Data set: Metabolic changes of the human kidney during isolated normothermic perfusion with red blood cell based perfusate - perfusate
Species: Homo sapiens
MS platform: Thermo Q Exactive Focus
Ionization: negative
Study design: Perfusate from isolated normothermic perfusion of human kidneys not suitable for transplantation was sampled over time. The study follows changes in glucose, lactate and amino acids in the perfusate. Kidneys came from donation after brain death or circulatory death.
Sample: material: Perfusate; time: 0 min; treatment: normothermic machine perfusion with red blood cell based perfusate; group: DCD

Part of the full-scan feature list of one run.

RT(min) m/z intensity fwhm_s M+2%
5.52 258.997 4.8e4 50 -
5.53 89.048 1.1e5 2 -
5.53 152.035 9.7e4 5 -
5.53 92.034 5.3e4 2 -
5.53 392.959 3.1e4 9 -
5.53 119.069 2.9e4 23 -
5.54 217.012 1.1e5 37 -
5.54 187.111 3.8e4 18 -
5.54 144.960 3.3e4 24 -
5.54 297.080 9.6e4 55 -
5.54 192.078 4.5e4 239 -
5.54 88.416 3.2e4 2 -
5.54 150.886 3.0e4 10 -
5.55 313.051 7.9e4 37 -
5.55 253.119 7.6e4 39 -
5.55 181.060 5.4e4 27 -
5.55 126.998 5.1e4 39 -
5.55 205.052 4.3e4 23 -
5.55 132.923 3.7e4 8 -
5.56 239.103 5.9e4 38 -
5.56 925.706 4.6e4 31 -
5.56 118.927 4.6e4 3 -
5.56 156.057 3.2e4 58 -
5.57 222.108 3.0e4 20 -
5.57 71.014 6.5e4 3 -
5.58 221.012 2.7e5 34 -
5.58 169.834 2.0e5 137 -
5.58 167.837 1.8e5 7 -
5.58 251.115 9.0e4 35 -
5.58 114.024 6.6e4 36 -
5.58 276.135 5.8e4 25 -
5.58 296.083 3.0e4 38 -
5.58 152.035 8.8e4 34 -
5.58 220.873 4.4e4 138 -
5.59 189.950 4.1e4 26 -
5.59 275.026 3.6e4 23 -
5.60 89.002 2.7e5 1 -
5.61 115.921 1.5e5 45 -
5.61 141.924 3.9e4 31 -
5.61 92.034 5.3e4 1 -
5.61 207.139 3.6e4 13 -
5.61 290.983 3.1e4 18 -
5.62 174.002 2.6e5 68 -
5.62 148.980 1.7e5 61 -
5.62 191.858 1.1e5 201 -
5.62 162.982 6.7e4 283 -
5.62 174.040 6.4e4 44 -
5.62 159.919 2.9e4 19 -
5.63 71.014 5.2e4 2 -
5.63 89.007 4.5e4 7 -
5.63 185.154 3.9e4 71 -
5.64 149.108 2.6e5 251 -
5.64 135.027 1.8e5 41 -
5.64 89.048 1.4e5 2 -
5.65 92.034 5.4e4 3 -
5.65 319.152 5.0e4 113 -
5.65 172.088 1.4e5 273 -
5.65 162.914 4.9e4 58 -
5.65 118.927 4.7e4 5 -
5.66 147.056 4.7e4 39 -
5.66 207.048 4.3e4 20 -
5.67 216.880 2.2e5 153 -
5.67 243.968 9.3e4 36 -
5.67 172.031 6.4e4 33 -
5.67 228.205 3.9e4 43 -
5.67 173.829 3.9e4 20 -
5.67 296.992 2.9e4 3 -
5.67 202.041 1.2e5 39 -
5.67 201.122 9.9e4 290 -
5.68 186.923 4.3e4 9 -
5.68 186.975 4.1e4 17 -
5.68 187.111 3.4e4 12 -
5.68 195.077 3.0e4 20 -
5.69 276.077 1.8e5 63 -
5.69 257.239 6.1e4 21 -
5.70 89.003 1.4e5 2 -
5.71 92.034 5.5e4 3 -
5.71 118.927 4.5e4 4 -
5.71 150.112 3.4e4 27 -
5.71 192.998 4.0e4 32 -
5.71 211.009 3.1e4 5 -
5.72 159.075 9.1e4 270 -
5.72 373.061 8.0e4 50 -
5.73 158.956 9.6e4 264 -
5.73 71.014 6.8e4 6 -
5.74 92.034 5.3e4 1 -
5.75 89.047 2.7e5 3 -
5.77 92.034 4.6e4 1 -
5.77 118.927 3.6e4 3 -
5.78 145.077 1.5e5 267 -
5.78 89.001 2.5e5 3 -
5.78 171.831 1.1e5 121 -
5.80 89.002 2.1e5 3 -
5.81 89.001 9.8e4 1 -
5.81 224.104 3.4e4 90 -
5.81 282.252 3.8e4 113 -
5.82 151.061 3.8e4 70 -
5.83 89.002 2.3e5 3 -
5.83 89.046 1.1e5 2 -
5.84 118.927 3.9e4 4 -
5.85 92.034 6.2e4 3 -
5.85 193.854 5.7e4 68 -
5.85 183.097 5.6e4 247 -
5.87 89.047 2.0e5 2 -
5.89 89.002 1.8e5 4 -
5.90 349.074 2.1e5 210 -
5.90 89.046 2.0e5 4 -
5.92 218.876 1.2e5 151 -
5.92 183.027 4.0e4 57 -
5.94 92.034 6.1e4 3 -
5.94 189.861 1.5e5 193 -
5.96 89.047 1.8e5 9 -
5.97 157.012 9.5e4 114 -
5.97 89.046 1.0e5 1 -
5.98 89.002 1.8e5 2 -
5.98 92.034 5.3e4 3 -
6.00 278.077 7.5e4 55 -
6.02 89.047 1.7e5 4 -
6.02 92.034 5.6e4 3 -
6.07 89.048 1.1e5 5 -
6.07 150.075 4.2e4 222 -
6.09 89.047 1.5e5 7 -
6.10 115.021 1.4e5 27 -
6.12 247.892 3.5e4 71 -
6.12 89.002 1.4e5 2 -
6.12 346.025 8.4e4 38 -
6.12 248.080 3.7e4 5 -
6.12 319.006 3.7e4 31 -
6.13 126.905 4.2e4 244 -
6.14 92.034 5.2e4 2 -
6.14 282.033 3.5e4 45 -
6.16 92.034 5.5e4 3 -
6.16 118.005 5.1e4 107 -
6.17 89.046 1.3e5 3 -
6.21 382.955 3.9e4 36 -
6.22 210.088 1.5e5 245 -
6.22 89.002 1.3e5 3 -
6.22 367.105 7.0e4 34 -
6.22 155.874 4.1e4 73 -
6.23 283.030 1.1e5 69 -
6.25 194.093 5.5e4 252 -
6.25 89.047 1.2e5 5 -
6.25 92.034 5.7e4 6 -
6.29 105.019 5.1e4 48 -
6.32 89.002 1.1e5 7 -
6.35 111.020 1.0e5 421 -
6.35 116.010 5.3e4 255 -
6.36 213.186 3.3e4 87 -
6.42 89.002 9.9e4 8 -
6.42 190.859 8.4e4 138 -
6.49 105.019 4.8e4 14 -
6.52 89.047 7.9e4 6 -
6.52 245.895 2.2e5 137 -
6.54 171.947 3.2e4 63 -
6.55 89.002 8.5e4 4 -
6.57 89.046 8.1e4 4 -
6.59 105.019 4.4e4 2 -
6.60 89.002 8.1e4 4 -
6.61 192.856 5.1e4 116 -
6.64 196.853 2.9e4 96 -
6.65 89.047 7.3e4 12 -
6.69 105.019 4.9e4 3 -
6.69 201.057 3.9e4 38 -
6.71 89.047 5.9e4 3 -
6.71 176.984 3.5e4 62 -
6.75 89.002 6.3e4 17 -
6.82 89.001 5.9e4 3 -
6.84 105.019 4.6e4 4 -
6.90 89.047 5.3e4 4 -
6.93 89.002 5.3e4 4 -
7.01 89.047 4.7e4 8 -
7.01 89.003 3.9e4 3 -
7.11 89.047 4.3e4 4 -
7.14 214.047 5.0e4 144 -
7.15 301.238 3.0e4 100 -
7.17 554.346 6.6e4 30 -
7.18 89.047 3.9e4 12 -
7.19 119.069 3.0e4 32 -
7.25 89.002 3.3e4 5 -
7.26 105.019 5.7e4 25 -
7.27 217.878 3.6e4 84 -
7.27 277.060 3.1e4 56 -
7.28 135.045 4.7e4 313 -
7.28 89.047 3.1e4 5 -
7.32 283.094 1.0e5 48 -
7.37 319.006 4.2e4 32 -
7.37 116.972 5.4e4 97 -
7.38 143.991 4.9e4 74 -
7.42 194.856 3.0e4 35 -
7.43 332.084 1.0e5 67 -
7.43 282.033 3.8e4 31 -
7.43 368.108 5.1e4 26 -
7.45 286.025 3.5e4 38 -
7.45 276.986 3.5e4 40 -
7.48 119.070 3.2e4 16 -
7.48 89.047 3.2e4 15 -
7.48 129.019 3.2e4 43 -
7.49 285.001 2.0e5 47 -
7.49 224.073 1.1e5 49 -
7.49 366.109 9.2e4 31 -
